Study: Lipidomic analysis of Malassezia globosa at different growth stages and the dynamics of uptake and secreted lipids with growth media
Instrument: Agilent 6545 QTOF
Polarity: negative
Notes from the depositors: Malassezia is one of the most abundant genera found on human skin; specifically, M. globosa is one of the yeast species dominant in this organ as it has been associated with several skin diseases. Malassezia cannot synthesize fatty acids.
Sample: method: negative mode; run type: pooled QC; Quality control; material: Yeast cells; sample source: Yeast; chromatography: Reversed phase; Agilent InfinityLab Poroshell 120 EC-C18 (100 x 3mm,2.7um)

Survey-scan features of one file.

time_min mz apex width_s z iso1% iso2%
24.65 429.304 1.6e3 3 - - -
24.65 163.062 1.0e3 3 - - -
24.65 458.304 1.6e3 3 - - -
24.65 223.045 1.2e3 4 - - -
24.66 381.233 1.3e3 16 - - -
24.66 123.012 1.1e3 2 - - -
24.66 1678.395 1.0e3 4 - - -
24.68 204.017 2.0e3 28 - - -
24.68 292.054 1.6e3 4 - - -
24.68 132.013 2.1e3 2 - - -
24.68 191.015 2.0e3 4 - - -
24.68 303.055 1.8e3 14 - - -
24.68 289.109 1.6e3 3 - - -
24.69 319.100 2.5e3 5 - - -
24.69 217.053 2.3e3 12 - - -
24.69 304.107 1.7e3 2 - - -
24.69 200.060 1.6e3 3 - - -
24.69 404.102 1.3e3 3 - - -
24.69 146.012 1.3e3 5 - - -
24.69 318.104 2.9e3 4 - - -
24.69 305.104 2.0e3 3 - - -
24.70 157.013 1.6e3 5 - - -
24.70 165.001 1.9e3 7 - - -
24.70 132.995 1.4e3 3 - - -
24.71 747.619 1.2e3 10 - - -
24.73 315.077 2.1e3 19 - - -
24.73 218.929 1.4e3 2 - - -
24.73 454.292 1.9e3 4 - - -
24.73 414.308 1.5e3 3 - - -
24.73 1027.867 1.2e3 9 - - -
24.74 447.315 1.3e3 4 - - -
24.74 163.004 1.0e3 8 - - -
24.74 373.045 1.1e3 2 - - -
24.75 452.296 3.3e3 40 - - -
24.75 487.364 1.7e3 4 - - -
24.75 129.021 1.4e3 7 - - -
24.75 299.045 2.2e3 2 - - -
24.76 102.005 1.4e3 9 - - -
24.77 146.992 1.2e3 4 - - -
24.77 288.112 1.1e3 3 - - -
24.78 201.056 1.9e3 8 - - -
24.78 318.104 2.3e3 4 - - -
24.78 289.109 1.5e3 3 - - -
24.78 129.054 1.2e3 1 - - -
24.79 128.001 2.0e3 5 - - -
24.79 117.000 1.5e3 4 - - -
24.79 263.057 1.3e3 5 - - -
24.80 147.009 2.1e3 3 - - -
24.80 443.351 2.1e3 3 - - -
24.80 709.649 1.2e3 29 - - -
24.81 458.304 1.1e3 4 - - -
24.81 486.314 3.3e3 3 - - -
24.82 128.999 1.9e3 6 - - -
24.82 415.318 1.7e3 22 - - -
24.83 725.644 1.5e3 3 - - -
24.84 170.833 1.1e3 4 - - -
24.85 202.002 1.5e3 3 - - -
24.85 129.054 1.1e3 6 - - -
24.85 132.997 1.1e3 5 - - -
24.85 133.010 2.6e3 4 - - -
24.85 292.056 1.6e3 4 - - -
24.85 219.065 1.2e3 7 - - -
24.86 103.002 2.9e3 24 - - -
24.88 139.007 2.5e3 10 - - -
24.88 471.382 2.0e3 9 - - -
24.89 458.318 1.0e3 5 - - -
24.90 132.867 1.9e3 3 - - -
24.91 203.017 1.2e3 3 - - -
24.91 307.048 1.1e3 3 - - -
24.92 272.985 1.2e3 2 - - -
24.93 261.004 1.1e3 8 - - -
24.93 264.055 1.9e3 5 - - -
24.94 263.057 1.2e3 1 - - -
24.95 116.928 1.5e3 3 - - -
24.95 459.317 1.1e3 3 - - -
24.95 218.928 1.1e3 2 - - -
24.96 416.322 1.2e3 4 - - -
24.97 487.365 1.0e3 3 - - -
24.98 104.021 2.5e3 9 - - -
24.98 305.104 1.8e3 3 - - -
25.00 292.056 1.4e3 11 - - -
25.00 104.001 1.4e3 5 - - -
25.02 104.997 2.7e3 16 - - -
25.02 177.001 1.2e3 2 - - -
25.04 393.174 1.1e3 5 - - -
25.05 132.014 2.1e3 3 - - -
25.05 147.063 1.3e3 2 - - -
25.09 117.000 2.0e3 2 - - -
25.10 304.108 1.8e3 1 - - -
25.10 200.060 1.6e3 1 - - -
25.11 139.007 1.8e3 3 - - -
25.11 134.865 1.9e3 4 - - -
25.12 154.973 1.1e3 4 - - -
25.12 1647.985 1.0e3 13 - - -
25.14 129.003 1.4e3 2 - - -
25.19 251.056 1.2e3 2 - - -
25.20 276.058 2.3e3 36 - - -
25.20 128.002 1.5e3 4 - - -
25.20 172.064 1.2e3 6 - - -
25.24 129.976 1.1e3 6 - - -
